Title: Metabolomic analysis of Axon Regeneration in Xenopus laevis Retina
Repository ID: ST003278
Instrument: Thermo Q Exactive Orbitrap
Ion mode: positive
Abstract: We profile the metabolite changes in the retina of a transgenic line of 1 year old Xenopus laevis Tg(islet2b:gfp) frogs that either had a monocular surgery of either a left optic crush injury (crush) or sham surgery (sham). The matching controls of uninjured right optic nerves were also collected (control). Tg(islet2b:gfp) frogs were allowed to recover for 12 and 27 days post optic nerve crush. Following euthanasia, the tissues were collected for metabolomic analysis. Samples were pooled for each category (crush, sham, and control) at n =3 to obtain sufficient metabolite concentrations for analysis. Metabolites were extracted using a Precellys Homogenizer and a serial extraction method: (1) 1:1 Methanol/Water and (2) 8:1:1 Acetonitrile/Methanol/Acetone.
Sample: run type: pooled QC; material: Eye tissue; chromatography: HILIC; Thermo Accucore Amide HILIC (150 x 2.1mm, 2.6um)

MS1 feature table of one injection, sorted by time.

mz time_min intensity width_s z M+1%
365.1554 0.70 9.4e4 5 1 13
130.1586 0.70 9.3e4 9 - -
318.2777 0.70 8.4e4 9 1 25
321.1294 0.70 8.0e4 3 - -
104.9922 0.70 7.9e4 4 - -
173.0777 0.70 7.7e4 4 - -
326.3765 0.70 7.6e4 9 1 22
153.1380 0.70 7.5e4 6 - -
146.9797 0.70 7.5e4 3 - -
409.1814 0.70 7.2e4 9 1 19
242.2831 0.70 7.1e4 9 - -
361.3639 0.70 7.1e4 9 - -
212.1483 0.70 7.1e4 3 - -
296.2932 0.70 6.9e4 5 1 20
597.3370 0.70 6.9e4 9 1 39
342.3349 0.70 6.8e4 5 1 22
270.2779 0.70 6.6e4 9 - -
301.0737 0.70 6.6e4 4 - -
320.2878 0.70 6.6e4 9 - -
233.0775 0.70 6.5e4 4 - -
277.1036 0.70 6.5e4 4 - -
631.2980 0.70 6.4e4 9 1 34
150.1271 0.70 6.4e4 3 - -
587.2719 0.70 6.4e4 9 1 33
553.3110 0.70 6.4e4 6 1 37
251.1841 0.70 6.2e4 4 - -
129.1382 0.70 5.9e4 6 - -
239.1478 0.70 5.9e4 3 - -
348.3244 0.70 5.6e4 3 - -
312.2881 0.70 5.5e4 9 1 18
314.3038 0.70 5.5e4 9 - -
127.1226 0.70 5.4e4 3 - -
675.3241 0.70 5.3e4 6 1 35
453.2073 0.70 5.3e4 6 - -
641.3630 0.70 5.3e4 6 1 37
114.1275 0.70 5.3e4 9 - -
255.1554 0.70 5.1e4 5 - -
122.0961 0.70 5.0e4 3 - -
188.1636 0.70 4.9e4 4 - -
313.3197 0.70 4.8e4 9 - -
136.1115 0.70 4.7e4 4 - -
158.1533 0.70 4.7e4 3 - -
91.0543 0.70 4.5e4 9 - -
156.0414 0.70 4.4e4 4 - -
543.2459 0.70 4.3e4 9 1 40
509.2852 0.70 4.2e4 9 1 30
320.2932 0.70 4.2e4 6 - -
371.0905 0.70 4.1e4 9 1 31
120.0805 0.70 4.0e4 4 - -
685.3891 0.70 3.9e4 9 1 38
140.0676 0.70 3.8e4 4 - -
174.1481 0.70 3.7e4 4 - -
148.0962 0.70 3.7e4 4 - -
719.3500 0.70 3.5e4 9 1 42
270.3141 0.70 3.5e4 9 - -
193.1804 0.70 3.4e4 4 - -
155.1536 0.70 3.3e4 9 - -
368.3504 0.70 3.2e4 6 - -
330.3138 0.70 3.2e4 6 - -
302.2829 0.70 3.2e4 6 - -
497.2334 0.70 3.2e4 9 - -
202.1792 0.70 3.2e4 9 - -
144.1377 0.70 3.1e4 4 - -
277.0765 0.70 3.1e4 5 - -
285.2888 0.70 3.1e4 9 - -
121.9741 0.70 3.0e4 6 - -
210.1327 0.70 3.0e4 3 - -
172.1687 0.70 2.9e4 5 - -
387.0853 0.70 2.9e4 9 - -
186.1844 0.70 2.9e4 4 - -
258.2778 0.70 2.9e4 9 - -
222.1690 0.70 2.9e4 5 - -
134.0959 0.70 2.9e4 4 - -
79.9901 0.72 1.1e5 3 - -
421.3154 0.81 2.1e5 17 - -
173.0778 0.81 2.9e4 13 - -
83.0607 0.82 2.2e5 3 - -
79.9901 0.82 2.2e5 3 - -
429.3709 0.82 1.2e5 16 1 26
452.3198 0.82 5.2e4 26 1 23
449.3468 0.82 5.1e4 8 1 27
571.2984 0.82 4.9e4 13 1 27
615.3246 0.82 4.2e4 12 1 34
526.3565 0.82 2.9e4 23 - -
433.2785 0.84 4.8e4 13 - -
434.3107 0.85 6.5e4 15 1 35
422.3187 0.85 5.1e4 26 - -
461.3465 0.85 3.7e4 13 - -
95.0605 0.87 8.9e4 8 - -
103.0948 0.87 7.8e4 6 - -
81.0451 0.87 5.0e4 7 - -
518.3089 0.90 4.0e4 15 - -
867.5221 0.92 5.1e4 21 - -
453.1653 0.93 4.2e5 5 1 25
393.2841 0.93 3.7e5 23 1 20
179.0630 0.93 3.7e5 4 1 8
263.0877 0.93 3.7e5 7 - -
207.0743 0.93 3.0e5 5 1 11
299.1199 0.93 2.9e5 9 1 17
282.3143 0.93 2.7e5 4 - -
144.9816 0.93 2.7e5 4 - -
203.1746 0.93 2.6e5 4 1 8
155.1438 0.93 2.6e5 4 - -
398.2396 0.93 2.6e5 5 1 18
261.1297 0.93 2.6e5 5 1 10
217.1038 0.93 2.6e5 5 - -
132.1014 0.93 2.6e5 4 - -
460.2672 0.93 2.5e5 24 1 28
437.1915 0.93 2.5e5 6 1 25
119.1177 0.93 2.4e5 7 - -
219.0942 0.93 2.2e5 7 1 13
443.3324 0.93 1.9e5 10 1 21
118.0861 0.93 1.9e5 4 - -
459.3271 0.93 1.8e5 11 1 23
415.3011 0.93 1.8e5 7 1 18
487.3584 0.93 1.8e5 13 1 11
301.0738 0.93 1.6e5 4 - -
173.1067 0.93 1.6e5 5 - -
429.3168 0.93 1.4e5 7 1 20
473.3429 0.93 1.3e5 13 1 27
147.1203 0.93 1.2e5 4 - -
116.1068 0.93 1.2e5 4 - -
146.9797 0.93 1.2e5 4 - -
141.1380 0.93 1.2e5 5 - -
273.1660 0.93 1.2e5 4 - -
401.2856 0.93 1.1e5 10 1 19
160.1326 0.93 1.1e5 4 - -
415.2096 0.93 1.0e5 4 1 23
414.2134 0.93 1.0e5 6 1 19
399.3063 0.93 1.0e5 7 1 19
132.0028 0.93 1.0e5 5 - -
493.3113 0.93 1.0e5 24 - -
445.3115 0.93 9.9e4 11 1 24
531.3845 0.93 9.6e4 11 - -
399.2489 0.93 9.2e4 7 - -
318.2777 0.93 9.1e4 7 - -
208.1171 0.93 9.0e4 5 - -
277.1036 0.93 8.9e4 5 - -
503.3531 0.93 8.8e4 11 1 27
153.1380 0.93 8.6e4 7 - -
164.0394 0.93 8.5e4 9 - -
371.2751 0.93 8.2e4 5 - -
301.2149 0.93 8.1e4 7 1 17
473.2626 0.93 7.9e4 14 1 31
140.0676 0.93 7.6e4 6 - -
517.3689 0.93 7.5e4 13 - -
457.2751 0.93 7.5e4 12 1 23
314.3039 0.93 6.8e4 7 - -
516.2933 0.93 6.4e4 12 1 38
195.1220 0.93 6.1e4 5 - -
150.1272 0.93 6.1e4 11 - -
477.3415 0.93 6.0e4 9 - -
449.2853 0.93 5.9e4 13 - -
475.3010 0.93 5.8e4 6 - -
127.1226 0.93 5.7e4 8 - -
385.2906 0.93 5.7e4 9 - -
166.0856 0.93 5.6e4 7 - -
146.0183 0.93 5.6e4 5 - -
459.3061 0.93 5.4e4 7 - -
221.0734 0.93 5.3e4 7 - -
245.1097 0.93 5.3e4 5 - -
188.1637 0.93 5.2e4 8 - -
169.1594 0.93 5.1e4 7 - -
497.2335 0.93 5.1e4 9 - -
251.1842 0.93 4.8e4 6 - -
233.0776 0.93 4.8e4 11 - -
461.2850 0.93 4.8e4 6 - -
431.2750 0.93 4.7e4 4 - -
193.1806 0.93 4.7e4 9 - -
357.2595 0.93 4.5e4 9 - -
165.0474 0.93 4.4e4 5 - -
122.0962 0.93 4.2e4 12 - -
376.2574 0.93 4.2e4 12 - -
277.0817 0.93 4.2e4 7 - -
205.0836 0.93 4.1e4 6 - -
121.9741 0.93 3.9e4 12 - -
421.2310 0.93 3.9e4 7 - -
320.2933 0.93 3.8e4 6 - -
156.0415 0.93 3.8e4 5 - -
158.1533 0.93 3.7e4 10 - -
445.2907 0.93 3.5e4 11 - -
349.2721 0.93 3.5e4 11 - -
158.9634 0.93 3.4e4 24 - -
352.3041 0.93 3.4e4 23 - -
308.0264 0.93 3.3e4 11 - -
148.1326 0.93 3.0e4 10 - -
283.1251 0.93 3.0e4 7 - -
281.1094 0.93 3.0e4 15 - -
430.2416 0.95 3.0e5 19 1 20
482.4030 0.95 1.3e5 28 1 31
479.3571 0.95 7.3e4 21 - -
424.3613 0.95 5.8e4 30 1 22
483.1633 0.97 1.6e5 25 - -
526.4291 0.97 1.4e5 28 1 26
498.3978 0.97 1.3e5 27 1 29
570.4551 0.97 1.2e5 26 1 29
512.4136 0.97 1.2e5 22 - -
542.4239 0.97 1.2e5 25 1 31
556.4396 0.97 9.9e4 26 1 33
614.4811 0.97 8.2e4 26 - -
528.4084 0.97 8.1e4 26 1 33
489.3374 0.97 6.4e4 10 1 23
600.4655 0.97 6.2e4 25 1 35
575.4104 0.97 5.8e4 18 - -
547.3791 0.97 5.7e4 16 1 28
561.3949 0.97 4.8e4 18 1 28
533.3632 0.97 3.9e4 17 1 35
619.4364 0.97 3.8e4 17 - -
591.4049 0.97 3.6e4 17 - -
104.9922 1.06 1.1e5 21 - -
144.9815 1.08 1.7e5 10 - -
90.9768 1.08 1.2e5 11 - -
454.3718 1.08 9.9e4 28 - -
132.0028 1.08 9.2e4 8 - -
146.9797 1.08 7.4e4 10 - -
327.0717 1.08 5.9e4 22 - -
572.4344 1.08 5.5e4 26 - -
121.9741 1.08 4.7e4 6 - -
172.9790 1.08 4.0e4 28 - -
547.2774 1.08 3.0e4 17 - -
289.1607 1.10 1.1e5 8 - -
484.3822 1.10 9.0e4 25 - -
438.3770 1.10 8.9e4 24 - -
468.3875 1.10 8.6e4 29 1 31
440.3562 1.10 7.5e4 28 1 23
410.3458 1.10 7.0e4 24 - -
586.4500 1.10 6.5e4 26 1 33
394.3510 1.10 5.8e4 28 - -
396.3302 1.10 5.1e4 29 - -
658.5071 1.10 4.6e4 26 - -
484.1667 1.10 4.5e4 25 - -
630.4760 1.10 4.1e4 25 - -
380.3353 1.10 3.9e4 26 - -
644.4915 1.10 3.7e4 33 - -
616.4605 1.10 3.7e4 31 1 38
366.3198 1.10 3.7e4 26 - -
300.3246 1.12 4.1e5 11 1 18
349.1606 1.12 3.9e5 7 1 12
282.3142 1.12 3.4e5 8 - -
103.0947 1.12 3.0e5 8 1 7
481.2386 1.12 2.9e5 7 1 22
360.3606 1.12 2.5e5 11 1 27
118.1224 1.12 2.4e5 8 - -
257.3019 1.12 2.2e5 8 - -
123.0788 1.12 1.8e5 13 - -
79.9900 1.12 1.5e5 6 - -
100.1121 1.12 1.5e5 7 - -
597.3369 1.12 1.5e5 6 1 31
346.3087 1.12 1.4e5 11 1 20
116.1068 1.12 1.4e5 8 - -
553.3107 1.12 1.3e5 7 1 27
342.3350 1.12 1.2e5 7 - -
641.3630 1.12 1.2e5 6 1 29
94.0652 1.12 1.1e5 7 - -
631.2979 1.12 1.0e5 8 - -
547.3579 1.12 1.0e5 7 - -
326.3765 1.12 1.0e5 8 1 25
89.1156 1.12 9.5e4 6 - -
519.3267 1.12 9.4e4 7 - -
587.2718 1.12 9.3e4 8 - -
105.1039 1.12 9.3e4 6 - -
675.3240 1.12 9.2e4 8 1 37
503.3319 1.12 9.1e4 10 - -
685.3891 1.12 8.7e4 7 1 37
537.3374 1.12 8.7e4 24 1 29
525.2648 1.12 8.4e4 13 - -
242.2831 1.12 8.2e4 14 - -
108.0806 1.12 8.0e4 8 - -
296.2933 1.12 7.9e4 7 - -
591.3841 1.12 7.7e4 8 - -
86.0980 1.12 7.6e4 6 - -
106.0650 1.12 7.6e4 10 - -
581.3634 1.12 7.3e4 24 1 37
107.9667 1.12 7.2e4 9 - -
563.3530 1.12 7.1e4 7 - -
533.3425 1.12 7.0e4 7 - -
312.2881 1.12 6.8e4 11 - -
719.3500 1.12 6.7e4 7 - -
414.3345 1.12 6.5e4 6 - -
543.2460 1.12 6.4e4 8 - -
80.9482 1.12 6.4e4 14 - -
635.4099 1.12 6.4e4 7 - -
505.3113 1.12 6.2e4 10 - -
549.3373 1.12 5.7e4 7 - -
106.1111 1.12 5.7e4 11 - -
625.3892 1.12 5.6e4 11 1 36
577.3686 1.12 5.5e4 10 - -
368.3505 1.12 5.4e4 7 - -
75.1002 1.12 5.2e4 10 - -
489.3165 1.12 5.2e4 8 - -
729.4149 1.12 5.2e4 14 - -
607.3788 1.12 5.0e4 15 - -
340.3193 1.12 4.9e4 7 - -
589.2689 1.12 4.9e4 11 - -
509.2842 1.12 4.7e4 13 - -
679.4359 1.12 4.6e4 12 - -
313.3198 1.12 4.5e4 32 - -
621.3945 1.12 4.4e4 15 - -
91.0543 1.12 4.1e4 8 - -
633.2942 1.12 3.8e4 12 - -
669.4153 1.12 3.6e4 18 - -
465.2439 1.12 3.6e4 13 - -
593.3633 1.12 3.5e4 13 - -
651.4046 1.12 3.5e4 12 - -
123.9404 1.12 3.5e4 9 - -
773.4411 1.12 3.4e4 20 - -
270.3141 1.12 3.3e4 8 - -
509.2704 1.12 3.3e4 16 - -
272.2933 1.12 3.2e4 9 - -
703.3761 1.12 3.0e4 18 - -
87.0937 1.12 3.0e4 11 - -
71.0734 1.12 3.0e4 14 - -
122.0961 1.16 4.0e4 14 - -
763.3759 1.16 3.8e4 15 - -
102.0913 1.21 4.1e5 4 - -
233.0776 1.21 3.4e5 6 - -
144.9815 1.21 3.2e5 4 - -
239.1478 1.21 3.2e5 7 - -
233.2002 1.21 3.1e5 6 - -
286.3365 1.21 2.5e5 6 - -
132.1014 1.21 2.3e5 4 - -
228.2676 1.21 1.5e5 6 - -
116.1068 1.21 1.4e5 5 - -
123.0550 1.21 1.3e5 20 - -
220.0893 1.21 1.2e5 4 - -
146.9797 1.21 1.2e5 4 - -
280.0954 1.21 1.2e5 6 - -
160.1325 1.21 1.2e5 5 - -
284.3381 1.21 8.5e4 4 - -
283.3175 1.21 6.6e4 7 - -
121.9741 1.21 6.4e4 6 - -
193.1805 1.21 5.6e4 21 - -
150.1271 1.21 5.4e4 7 - -
305.1348 1.21 4.8e4 23 - -
129.1382 1.21 4.8e4 16 - -
202.1793 1.21 4.4e4 4 - -
319.1712 1.21 4.1e4 15 - -
368.4233 1.21 3.7e4 6 - -
258.2779 1.21 3.1e4 6 - -
417.2868 1.23 2.8e5 14 - -
465.2652 1.23 1.9e5 21 1 19
488.3410 1.23 7.9e4 17 1 19
509.2915 1.23 5.2e4 22 1 33
79.9901 1.25 3.4e5 5 - -
69.0452 1.25 4.8e4 7 - -
322.1329 1.25 2.9e4 7 - -
532.3669 1.29 4.6e4 23 - -
220.0893 1.32 3.8e5 5 - -
179.0629 1.32 2.6e5 5 - -
207.0742 1.32 2.4e5 5 - -
228.2676 1.32 2.2e5 6 - -
173.1066 1.32 1.8e5 7 - -
327.1995 1.32 1.7e5 6 - -
160.1325 1.32 1.6e5 7 - -
240.1512 1.32 1.4e5 8 - -
299.1199 1.32 1.3e5 7 - -
342.3350 1.32 1.3e5 8 - -
168.1569 1.32 9.0e4 14 - -
164.0394 1.32 7.9e4 8 - -
188.1637 1.32 7.8e4 14 - -
202.1792 1.32 6.3e4 8 - -
340.3194 1.32 5.3e4 8 - -
311.2048 1.32 4.3e4 11 - -
144.1377 1.32 3.2e4 11 - -
282.3142 1.34 4.1e5 6 1 21
349.1607 1.34 3.0e5 6 - -
125.1070 1.34 2.9e5 6 - -
118.1224 1.34 2.8e5 6 - -
132.1014 1.34 2.8e5 8 - -
144.9815 1.34 2.6e5 8 - -
139.1224 1.34 2.4e5 7 - -
203.1745 1.34 2.4e5 6 - -
141.1380 1.34 1.8e5 6 - -
119.1176 1.34 1.6e5 6 - -
116.1068 1.34 1.4e5 6 - -
147.1202 1.34 1.3e5 5 - -
525.2646 1.34 1.1e5 6 1 24
153.1380 1.34 1.1e5 6 - -
314.3037 1.34 9.1e4 6 - -
270.2779 1.34 8.8e4 6 - -
90.9768 1.34 8.5e4 5 - -
111.0916 1.34 8.5e4 6 - -
320.2877 1.34 8.0e4 7 - -
459.3269 1.34 7.8e4 7 - -
127.1226 1.34 7.2e4 6 - -
415.3009 1.34 6.2e4 6 - -
271.2732 1.34 5.9e4 8 - -
319.1711 1.34 5.8e4 6 - -
429.3164 1.34 5.4e4 7 - -
158.1533 1.34 5.3e4 7 - -
401.2854 1.34 5.0e4 7 - -
531.3842 1.34 4.6e4 7 - -
445.3112 1.34 4.6e4 7 - -
368.4232 1.34 4.6e4 6 - -
519.3267 1.34 4.5e4 10 - -
122.0961 1.34 4.4e4 11 - -
302.2829 1.34 4.3e4 18 - -
625.3890 1.34 4.0e4 7 - -
169.1692 1.34 3.2e4 35 - -
123.0550 1.37 4.2e5 5 - -
